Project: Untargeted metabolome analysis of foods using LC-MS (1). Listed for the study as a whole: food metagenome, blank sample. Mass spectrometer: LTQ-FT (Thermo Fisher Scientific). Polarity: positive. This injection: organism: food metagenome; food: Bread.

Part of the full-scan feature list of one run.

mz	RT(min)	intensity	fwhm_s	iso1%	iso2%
518.710	88.19	4.3e4	60	-	-
422.794	88.19	4.1e4	49	-	-
1118.866	88.19	4.0e4	60	-	-
1059.657	88.19	3.8e4	17	-	-
480.170	88.19	3.1e4	46	-	-
520.274	88.19	2.9e4	52	-	-
1038.964	88.19	2.6e4	25	151	-
520.431	88.19	2.5e4	16	-	-
1038.901	88.19	2.4e4	40	-	-
560.320	88.21	1.1e5	63	-	-
104.070	88.21	1.0e5	7	-	-
1104.868	88.21	7.6e4	35	-	-
920.733	88.21	7.5e4	26	-	-
1044.693	88.21	6.5e4	47	-	-
1029.752	88.21	4.9e4	49	-	-
520.281	88.21	4.6e4	51	-	-
1040.468	88.21	4.5e4	45	191	-
520.293	88.21	4.4e4	68	-	-
368.302	88.21	4.4e4	28	-	-
520.963	88.21	4.3e4	55	-	-
1049.236	88.21	4.3e4	19	-	-
1040.508	88.21	4.3e4	41	135	-
480.811	88.21	3.9e4	51	-	-
1040.491	88.21	3.7e4	25	-	-
1039.143	88.21	3.4e4	40	183	-
953.729	88.21	3.4e4	17	-	-
558.581	88.21	3.3e4	28	-	-
563.243	88.21	3.0e4	26	-	-
517.220	88.21	3.0e4	62	-	-
564.716	88.21	2.8e4	46	-	-
963.529	88.21	2.8e4	51	-	-
1041.127	88.21	2.7e4	23	-	-
520.252	88.21	2.5e4	31	-	-
520.229	88.21	2.3e4	71	-	-
1038.831	88.21	2.3e4	22	171	-
1039.531	88.24	1.2e5	22	-	-
677.018	88.24	1.1e5	68	-	-
674.480	88.24	8.7e4	52	-	-
841.122	88.24	8.5e4	51	-	-
615.789	88.24	8.4e4	61	-	-
1030.275	88.24	5.9e4	16	-	-
450.503	88.24	5.2e4	64	-	-
840.141	88.24	5.2e4	52	-	-
1039.312	88.24	4.8e4	43	124	-
559.884	88.24	3.9e4	63	-	-
448.259	88.24	3.9e4	64	-	-
1039.260	88.24	3.9e4	43	-	-
450.785	88.24	3.7e4	58	-	-
564.126	88.24	3.4e4	60	-	-
1039.938	88.24	3.4e4	46	83	-
1041.791	88.24	3.3e4	11	-	-
1039.065	88.24	3.3e4	32	164	-
1041.022	88.24	3.0e4	51	-	-
481.992	88.24	3.0e4	20	-	-
520.260	88.24	2.8e4	52	-	-
1041.196	88.24	2.7e4	34	-	-
1039.026	88.24	2.6e4	43	163	-
1050.670	88.24	2.5e4	34	-	-
517.592	88.24	2.5e4	22	-	-
527.071	88.24	2.4e4	48	-	-
520.235	88.24	2.3e4	28	-	-
1127.629	88.27	1.1e5	58	-	-
1039.802	88.27	6.2e4	26	-	-
1040.866	88.27	4.9e4	48	57	-
519.584	88.27	4.6e4	45	-	-
999.596	88.27	4.4e4	27	-	-
516.477	88.27	3.7e4	43	-	-
1039.234	88.27	3.5e4	52	-	-
397.635	88.27	2.8e4	20	-	-
154.171	88.27	2.8e4	19	-	-
1036.672	88.27	2.6e4	16	-	-
1041.114	88.27	2.2e4	11	-	-
424.976	88.30	1.0e5	10	-	-
562.070	88.30	9.6e4	76	-	-
346.787	88.30	8.6e4	58	-	-
502.240	88.30	8.0e4	11	-	-
517.344	88.30	7.0e4	60	-	-
482.099	88.30	6.9e4	63	-	-
1049.782	88.30	6.7e4	43	-	-
611.603	88.30	5.5e4	58	-	-
1039.378	88.30	5.2e4	48	43	-
1040.892	88.30	4.9e4	44	-	-
368.311	88.30	4.7e4	13	-	-
1040.918	88.30	4.6e4	37	-	-
1042.739	88.30	4.2e4	23	-	-
522.360	88.30	4.2e4	31	-	-
480.704	88.30	4.2e4	52	-	-
1040.957	88.30	4.0e4	55	-	-
516.725	88.30	3.8e4	49	-	-
559.014	88.30	3.2e4	61	-	-
1040.970	88.30	3.0e4	45	-	-
1038.875	88.30	2.5e4	32	138	-
1039.002	88.30	2.3e4	22	218	-
675.747	88.33	1.0e5	63	-	-
1039.507	88.33	9.6e4	48	-	-
1353.987	88.33	8.1e4	51	-	-
520.461	88.33	7.9e4	49	-	-
1040.826	88.33	6.0e4	51	-	-
518.960	88.33	5.4e4	65	-	-
1030.247	88.33	5.4e4	26	56	-
1031.720	88.33	4.8e4	51	-	-
1039.900	88.33	4.5e4	39	-	-
1224.924	88.33	4.2e4	77	-	-
960.956	88.33	4.2e4	37	-	-
1050.806	88.33	4.0e4	58	-	-
1039.925	88.33	3.9e4	44	-	-
1041.036	88.33	3.2e4	45	-	-
1041.088	88.33	3.1e4	18	-	-
1041.061	88.33	3.0e4	42	-	-
1040.996	88.33	2.9e4	58	-	-
483.394	88.33	2.7e4	11	-	-
1038.921	88.33	2.4e4	9	150	-
1041.337	88.33	2.2e4	23	95	-
1208.902	88.35	6.6e4	112	-	-
520.406	88.35	3.0e4	37	-	-
613.804	88.38	1.0e5	9	-	-
1040.536	88.38	9.9e4	51	-	-
552.425	88.38	6.6e4	10	-	-
522.356	88.38	6.4e4	25	-	-
1039.863	88.38	5.0e4	46	-	-
517.843	88.38	4.1e4	23	-	-
958.397	88.38	3.1e4	26	-	-
1041.175	88.38	2.7e4	19	-	-
1041.075	88.38	2.7e4	35	-	-
483.070	88.40	8.6e4	63	-	-
520.297	88.40	7.7e4	54	-	-
750.983	88.40	5.4e4	60	-	-
518.088	88.40	4.9e4	55	-	-
613.689	88.40	4.6e4	60	-	-
520.276	88.40	4.5e4	66	-	-
1040.944	88.40	3.9e4	43	-	-
520.267	88.40	3.8e4	47	-	-
482.854	88.40	3.0e4	38	-	-
1038.947	88.40	2.8e4	30	-	-
1040.025	88.40	2.7e4	42	-	-
1038.974	88.40	2.4e4	40	-	-
552.446	88.43	1.2e5	31	-	-
673.219	88.43	1.2e5	61	-	-
1125.865	88.43	9.6e4	60	-	-
519.209	88.43	8.4e4	79	-	-
394.607	88.43	8.4e4	12	-	-
208.144	88.43	8.0e4	41	-	-
560.757	88.43	7.9e4	63	-	-
610.565	88.43	7.2e4	65	-	-
518.338	88.43	6.9e4	44	98	-
920.721	88.43	6.9e4	7	-	-
1030.288	88.43	6.6e4	23	-	-
502.226	88.43	6.6e4	30	-	-
751.767	88.43	6.1e4	52	-	-
520.209	88.43	6.0e4	7	-	-
1113.038	88.43	5.9e4	11	-	-
1047.745	88.43	5.1e4	46	-	-
561.632	88.43	4.9e4	61	-	-
481.776	88.43	4.8e4	51	-	-
1129.399	88.43	4.8e4	54	-	-
957.122	88.43	4.6e4	34	-	-
1039.912	88.43	4.4e4	51	-	-
520.270	88.43	4.3e4	52	-	-
1039.886	88.43	4.1e4	55	-	-
1040.983	88.43	4.0e4	41	-	-
449.378	88.43	3.8e4	47	-	-
1041.768	88.43	3.7e4	52	-	-
676.594	88.43	3.6e4	43	-	-
1041.791	88.43	3.4e4	14	-	-
539.610	88.43	3.4e4	41	-	-
481.562	88.43	3.3e4	36	-	-
269.802	88.43	3.3e4	24	-	-
837.210	88.43	3.2e4	57	-	-
1041.158	88.43	3.1e4	21	-	-
520.196	88.43	3.1e4	19	-	-
502.206	88.43	2.9e4	7	-	-
1051.171	88.43	2.6e4	30	-	-
1040.083	88.43	2.4e4	15	-	-
1040.397	88.43	2.4e4	37	-	-
552.434	88.45	1.0e5	10	-	-
846.066	88.45	8.6e4	60	71	-
424.951	88.45	8.5e4	10	-	-
394.600	88.45	7.5e4	10	-	-
460.365	88.45	6.7e4	7	-	-
1039.834	88.45	6.4e4	52	-	-
502.215	88.45	6.3e4	9	-	-
1039.365	88.45	4.3e4	49	117	-
517.468	88.45	4.2e4	58	-	-
539.597	88.45	4.0e4	58	-	-
279.232	88.45	3.9e4	28	-	-
1030.737	88.45	3.8e4	30	-	-
539.582	88.45	3.7e4	38	-	-
520.408	88.45	3.4e4	50	-	-
520.402	88.45	3.3e4	63	-	-
1040.004	88.45	3.3e4	54	76	-
520.252	88.45	2.8e4	57	-	-
498.236	88.45	2.8e4	17	-	-
520.448	88.45	2.7e4	49	-	-
1039.091	88.45	2.5e4	52	215	-
522.334	88.47	8.1e4	62	-	-
481.132	88.47	6.8e4	61	-	-
1039.457	88.47	5.0e4	57	67	-
359.733	88.47	4.4e4	34	-	-
562.509	88.47	4.2e4	48	-	-
1039.273	88.47	3.8e4	48	-	-
522.320	88.47	3.7e4	26	-	-
1048.765	88.47	3.5e4	48	-	-
747.862	88.47	3.4e4	21	-	-
849.059	88.47	3.4e4	17	-	-
1307.887	88.47	3.3e4	131	-	-
520.237	88.47	3.1e4	52	-	-
481.240	88.47	3.1e4	21	-	-
1039.079	88.47	3.0e4	40	186	-
520.100	88.47	2.8e4	63	-	-
539.569	88.47	2.5e4	29	-	-
520.472	88.47	2.3e4	54	-	-
1124.107	88.50	1.2e5	63	-	-
1122.354	88.50	1.1e5	51	-	-
1040.746	88.50	1.0e5	28	-	-
1040.786	88.50	1.0e5	37	-	-
1040.762	88.50	9.4e4	52	-	-
520.712	88.50	8.2e4	63	-	-
1037.670	88.50	7.7e4	49	-	-
839.161	88.50	7.6e4	60	-	-
671.962	88.50	7.1e4	61	-	-
520.210	88.50	6.7e4	32	-	-
519.709	88.50	6.1e4	63	-	-
1039.443	88.50	5.8e4	52	33	-
460.373	88.50	5.8e4	40	-	-
1039.391	88.50	5.0e4	51	-	-
521.089	88.50	4.5e4	45	-	-
611.950	88.50	4.1e4	63	-	-
1039.168	88.50	3.8e4	49	-	-
1039.299	88.50	3.5e4	55	-	-
616.844	88.50	3.3e4	63	-	-
1040.493	88.50	3.1e4	26	-	-
481.347	88.50	3.0e4	16	-	-
1039.978	88.50	3.0e4	45	-	-
482.315	88.50	2.6e4	46	-	-
521.301	88.50	2.3e4	68	-	-
480.490	88.52	7.8e4	61	-	-
920.736	88.52	7.4e4	7	-	-
479.850	88.52	5.7e4	74	-	-
1113.014	88.52	5.2e4	19	-	-
483.719	88.52	5.1e4	60	-	-
522.860	88.52	4.4e4	68	-	-
1040.520	88.52	4.2e4	24	104	-
502.328	88.52	4.1e4	12	-	-
565.604	88.52	4.1e4	60	-	-
1068.641	88.52	4.0e4	29	-	-
563.537	88.52	3.9e4	61	-	-
519.959	88.52	3.8e4	24	149	-
520.253	88.52	3.1e4	14	-	-
520.415	88.52	3.0e4	37	-	-
520.442	88.52	2.9e4	52	-	-
515.861	88.52	2.9e4	48	-	-
1041.335	88.52	2.8e4	17	94	-
539.558	88.52	2.5e4	10	-	-
1041.305	88.52	2.4e4	22	167	-
552.453	88.55	1.0e5	23	-	-
424.967	88.55	9.2e4	13	-	-
394.613	88.55	8.8e4	8	-	-
460.381	88.55	7.5e4	9	-	-
1343.876	88.55	6.8e4	61	-	-
518.461	88.55	5.1e4	55	-	-
1058.653	88.55	4.6e4	49	66	-
518.586	88.55	4.2e4	55	-	-
368.306	88.55	3.8e4	9	-	-
1049.297	88.55	3.0e4	15	-	-
1069.139	88.55	2.4e4	41	-	-
1049.229	88.57	5.4e4	16	-	-
845.072	88.57	5.3e4	47	-	-
516.230	88.57	4.4e4	62	-	-
520.282	88.57	4.1e4	65	-	-
1039.130	88.57	3.4e4	42	-	-
953.732	88.57	3.1e4	12	-	-
520.410	88.57	2.9e4	25	-	-
510.490	88.57	2.9e4	47	-	-
518.213	88.57	2.9e4	57	-	-
1039.052	88.57	2.8e4	33	-	-
1038.815	88.57	2.7e4	17	104	-
520.403	88.57	2.4e4	49	-	-
1041.102	88.57	2.3e4	23	-	-
789.230	88.60	1.1e5	8	-	-
424.977	88.60	7.4e4	11	-	-
1104.895	88.60	5.4e4	9	-	-
920.751	88.60	5.3e4	20	-	-
502.241	88.60	5.0e4	20	-	-
520.085	88.60	3.9e4	54	-	-
1039.182	88.60	3.1e4	51	-	-
1039.952	88.60	3.1e4	49	-	-
368.314	88.60	2.9e4	8	-	-
1032.707	88.60	2.4e4	41	-	-
552.476	88.63	9.8e4	10	-	-
1040.787	88.63	9.2e4	22	-	-
424.983	88.63	7.1e4	6	-	-
920.768	88.63	6.5e4	9	-	-
1059.154	88.63	6.3e4	54	-	-
613.879	88.63	4.7e4	6	-	-
1040.905	88.63	4.5e4	46	-	-
670.710	88.63	2.8e4	21	-	-
958.396	88.63	2.6e4	14	-	-
501.011	88.63	2.4e4	12	-	-
520.484	88.63	2.3e4	40	-	-
1067.641	88.65	5.3e4	59	-	-
844.081	88.65	3.5e4	65	-	-
1061.662	88.68	4.8e4	53	-	-
502.329	88.68	2.7e4	30	-	-
1040.481	88.68	2.4e4	15	-	-
368.309	88.68	2.2e4	30	-	-
1039.532	88.70	1.1e5	30	-	-
957.123	88.70	3.0e4	30	-	-
520.304	88.73	8.5e4	29	19	-
806.969	88.73	3.8e4	33	73	-
547.301	88.73	3.4e4	20	-	-
460.369	88.73	3.0e4	6	-	-
1050.671	88.73	2.8e4	34	69	-
1302.920	88.73	2.3e4	11	-	-
424.962	88.76	5.7e4	20	-	-
208.144	88.76	4.2e4	24	-	-
368.304	88.76	2.8e4	17	-	-
563.243	88.76	2.2e4	19	-	-
542.324	88.79	7.9e4	71	26	-
1197.849	88.79	6.1e4	79	-	-
502.227	88.79	4.6e4	17	-	-
460.375	88.79	4.5e4	17	-	-
552.441	88.79	4.2e4	9	-	-
520.218	88.79	3.2e4	73	-	-
799.485	88.79	2.7e4	30	-	-
517.843	88.81	2.6e4	46	-	-
808.474	88.81	2.4e4	10	-	-
1068.142	88.83	4.0e4	39	-	-
481.240	88.83	2.5e4	9	-	-
690.550	88.86	1.1e5	12	-	-
613.825	88.86	1.0e5	14	-	-
1381.064	88.86	6.3e4	9	-	-
613.802	88.86	4.1e4	16	-	-
394.600	88.86	3.2e4	14	-	-
1308.892	88.86	2.9e4	61	-	-
424.949	88.86	2.8e4	17	-	-
614.038	88.86	2.7e4	19	-	-
552.426	88.86	2.6e4	12	-	-
460.389	88.88	3.2e4	14	-	-
449.378	88.88	2.5e4	19	-	-
394.612	88.91	6.0e4	17	-	-
1066.639	88.91	5.9e4	31	-	-
424.966	88.91	5.0e4	14	-	-
1030.246	88.91	2.9e4	15	-	-
522.320	88.94	2.8e4	38	-	-
1066.137	88.94	2.7e4	19	-	-
1210.911	88.94	2.2e4	21	-	-
1223.867	88.96	2.5e4	64	119	-
613.857	89.02	7.2e4	7	-	-
424.983	89.02	3.1e4	7	-	-
559.450	89.02	2.6e4	26	-	-
480.170	89.02	2.3e4	34	-	-
539.315	89.08	2.7e4	43	-	-
516.973	89.10	5.5e4	30	-	-
520.374	89.10	3.9e4	18	-	-
1276.899	89.13	4.0e4	149	-	-
394.593	89.13	2.8e4	13	-	-
1263.897	89.13	2.7e4	40	-	-
920.716	89.16	2.4e4	16	-	-
613.826	89.19	6.4e4	5	-	-
789.194	89.19	4.8e4	6	-	-
552.447	89.19	4.1e4	8	-	-
502.225	89.19	2.3e4	8	-	-
1301.912	89.21	2.3e4	59	-	-
1275.896	89.26	5.1e4	158	-	-
424.940	89.26	2.4e4	16	-	-
832.629	89.38	7.0e4	34	43	11
690.523	89.40	4.1e4	9	-	-
848.520	89.40	3.6e4	20	51	-
552.427	89.40	2.5e4	9	-	-
613.820	89.46	3.8e4	11	-	-
690.584	89.52	2.3e4	12	-	-
613.837	89.59	2.8e4	12	-	-
788.534	89.61	4.2e4	16	-	-
804.493	89.66	3.7e4	36	52	16
1039.576	89.76	2.4e4	33	-	-
987.645	89.92	4.5e4	34	50	17
760.466	89.98	3.7e4	41	44	13
468.309	90.07	3.9e4	41	-	-
295.227	90.07	2.6e4	23	-	-
678.509	90.17	1.1e5	223	-	-
295.227	90.20	5.8e4	11	13	-
716.439	90.26	3.2e4	43	38	-
704.525	90.30	4.6e4	83	-	-
296.230	90.30	2.3e4	11	-	-
679.512	90.33	3.8e4	236	-	-
296.230	90.45	5.8e4	9	8	-
277.216	90.48	5.4e4	13	17	-
1008.650	90.51	2.6e4	31	-	-
277.216	90.60	6.4e4	15	14	-
672.413	90.63	2.3e4	41	-	-
730.540	90.63	2.2e4	407	-	-
704.525	90.95	4.6e4	248	-	-
786.531	91.08	3.5e4	449	-	-
757.559	91.18	7.8e4	480	-	-
331.285	91.37	3.3e4	24	16	-
510.364	91.40	8.9e4	24	-	-
296.230	91.40	3.0e4	9	8	-
536.380	91.88	3.4e4	23	29	-
297.243	92.13	2.8e4	21	20	-
322.274	92.36	7.9e4	22	19	3
